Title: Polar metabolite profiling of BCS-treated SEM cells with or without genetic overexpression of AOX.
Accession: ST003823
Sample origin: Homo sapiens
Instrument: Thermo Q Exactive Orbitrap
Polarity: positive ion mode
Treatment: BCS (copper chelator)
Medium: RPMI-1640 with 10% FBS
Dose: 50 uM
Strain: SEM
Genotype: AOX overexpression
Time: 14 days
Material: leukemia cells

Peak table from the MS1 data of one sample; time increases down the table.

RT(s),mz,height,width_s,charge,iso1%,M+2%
1191,202.921,6.2e4,47,-,-,-
1191,218.110,5.3e4,102,-,-,-
1191,186.196,4.8e4,95,-,-,-
1191,274.943,4.5e4,44,-,-,-
1191,221.016,4.4e4,56,-,-,-
1191,138.091,3.5e4,98,-,-,-
1192,139.123,3.6e5,101,-,-,-
1192,194.117,9.5e4,104,-,-,-
1192,143.154,9.0e4,63,-,-,-
1192,182.165,4.3e4,98,-,-,-
1192,378.898,3.7e4,38,-,-,-
1192,393.945,3.5e4,41,-,-,-
1194,188.175,4.6e4,23,-,-,-
1194,452.879,4.2e4,33,-,-,-
1194,200.128,3.7e4,92,-,-,-
1194,174.000,3.7e4,44,-,-,-
1196,159.149,5.9e4,101,-,-,-
1196,422.862,3.9e4,41,-,-,-
1196,226.936,3.8e4,47,-,-,-
1197,251.184,1.4e5,114,-,-,-
1197,130.050,8.2e4,104,-,-,-
1197,119.039,7.0e4,72,-,-,-
1197,180.044,4.8e4,72,-,-,-
1197,256.175,4.0e4,90,-,-,-
1199,374.901,1.6e5,39,1,21,-
1199,297.959,7.9e4,39,-,-,-
1199,139.018,7.6e4,80,-,-,-
1199,233.967,6.5e4,38,-,-,-
1199,375.935,5.0e4,44,-,-,-
